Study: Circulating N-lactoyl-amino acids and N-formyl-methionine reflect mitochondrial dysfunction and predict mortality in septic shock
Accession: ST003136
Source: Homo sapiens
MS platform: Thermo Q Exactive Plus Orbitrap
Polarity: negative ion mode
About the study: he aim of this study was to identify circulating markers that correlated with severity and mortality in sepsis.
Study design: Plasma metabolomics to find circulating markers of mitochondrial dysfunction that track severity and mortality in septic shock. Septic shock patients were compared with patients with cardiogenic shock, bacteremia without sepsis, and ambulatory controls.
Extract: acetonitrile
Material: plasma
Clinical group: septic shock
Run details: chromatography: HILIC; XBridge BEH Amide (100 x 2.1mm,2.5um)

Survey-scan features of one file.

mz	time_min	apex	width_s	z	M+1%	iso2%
343.604	5.06	1.6e6	5	-	-	-
345.606	5.06	1.5e6	5	2	31	-
436.646	5.06	1.5e6	5	-	-	-
362.123	5.06	1.4e6	3	-	-	-
116.929	5.06	1.4e6	17	-	-	-
139.026	5.06	1.3e6	7	-	-	-
304.071	5.06	1.3e6	5	-	-	-
171.077	5.06	1.2e6	5	-	-	-
355.146	5.06	1.1e6	7	-	-	-
79.957	5.06	1.0e6	5	-	-	-
355.136	5.06	9.9e5	6	-	-	-
130.051	5.06	9.6e5	13	-	-	-
195.066	5.06	9.2e5	5	-	-	-
368.125	5.06	8.4e5	5	-	-	-
357.151	5.06	7.9e5	5	-	-	-
336.073	5.06	7.5e5	5	-	-	-
310.091	5.06	7.3e5	5	-	-	-
438.647	5.06	7.0e5	6	-	-	-
363.167	5.06	6.9e5	6	-	-	-
340.067	5.06	6.8e5	5	-	-	-
180.034	5.06	6.8e5	5	-	-	-
176.057	5.06	6.8e5	7	-	-	-
151.076	5.06	6.7e5	6	-	-	-
345.104	5.06	6.0e5	7	-	-	-
147.066	5.06	5.8e5	5	-	-	-
367.136	5.06	5.2e5	5	-	-	-
204.088	5.06	5.1e5	9	-	-	-
123.056	5.06	5.1e5	8	-	-	-
301.057	5.06	5.0e5	12	-	-	-
269.060	5.06	4.9e5	13	-	-	-
242.052	5.06	4.7e5	10	-	-	-
374.145	5.06	4.5e5	8	-	-	-
133.014	5.06	4.0e5	20	-	-	-
248.071	5.06	3.8e5	13	-	-	-
298.057	5.06	3.5e5	5	-	-	-
186.077	5.06	3.2e5	15	-	-	-
328.125	5.06	3.0e5	5	-	-	-
338.052	5.06	3.0e5	3	-	-	-
102.020	5.06	2.3e5	23	-	-	-
391.198	5.06	2.1e5	7	-	-	-
290.088	5.06	2.0e5	13	-	-	-
314.109	5.08	1.3e6	6	-	-	-
401.145	5.08	1.2e6	7	-	-	-
361.135	5.08	1.0e6	5	-	-	-
201.113	5.08	9.7e5	6	-	-	-
224.078	5.08	9.6e5	6	-	-	-
131.046	5.08	9.6e5	8	-	-	-
431.192	5.08	8.6e5	5	-	-	-
313.125	5.08	8.3e5	3	-	-	-
88.041	5.08	7.7e5	9	-	-	-
394.135	5.08	6.4e5	9	-	-	-
367.155	5.08	5.4e5	5	-	-	-
292.086	5.08	5.0e5	9	-	-	-
195.033	5.08	4.6e5	15	-	-	-
403.161	5.08	4.5e5	7	-	-	-
353.120	5.08	4.0e5	9	-	-	-
361.150	5.08	3.8e5	13	-	-	-
227.078	5.08	3.7e5	10	-	-	-
285.134	5.08	3.3e5	8	-	-	-
271.104	5.08	3.1e5	5	-	-	-
389.182	5.08	2.8e5	18	-	-	-
86.025	5.08	2.8e5	13	-	-	-
340.125	5.08	2.6e5	5	-	-	-
120.038	5.10	1.2e6	12	-	-	-
451.112	5.10	1.2e6	5	-	-	-
299.098	5.10	1.1e6	6	-	-	-
199.084	5.10	1.1e6	6	-	-	-
269.033	5.10	1.0e6	7	-	-	-
270.135	5.10	1.0e6	5	-	-	-
305.119	5.10	6.3e5	6	-	-	-
234.081	5.10	5.8e5	7	-	-	-
145.062	5.10	5.2e5	8	-	-	-
207.051	5.10	4.6e5	13	-	-	-
222.070	5.10	2.4e5	10	-	-	-
84.009	5.10	1.5e5	7	-	-	-
449.096	5.12	1.1e6	6	-	-	-
485.167	5.12	1.1e6	5	-	-	-
331.125	5.12	9.0e5	5	-	-	-
200.986	5.12	7.5e5	6	-	-	-
312.094	5.12	6.9e5	8	-	-	-
173.093	5.12	5.2e5	6	-	-	-
112.040	5.12	5.2e5	6	-	-	-
404.102	5.12	3.9e5	5	-	-	-
272.098	5.12	3.8e5	10	-	-	-
184.992	5.12	3.6e5	6	-	-	-
181.018	5.12	3.3e5	11	-	-	-
376.133	5.12	1.8e5	18	-	-	-
142.998	5.12	1.6e5	14	-	-	-
348.143	5.14	1.3e6	6	-	-	-
162.059	5.14	1.1e6	6	-	-	-
99.009	5.14	8.4e5	10	-	-	-
255.087	5.14	7.9e5	7	-	-	-
455.117	5.14	6.1e5	7	-	-	-
450.125	5.14	6.0e5	8	-	-	-
335.129	5.14	5.8e5	7	-	-	-
354.083	5.14	5.3e5	6	-	-	-
76.023	5.14	4.1e5	5	-	-	-
399.128	5.16	1.4e6	5	-	-	-
383.166	5.16	1.1e6	5	-	-	-
329.109	5.16	9.8e5	7	-	-	-
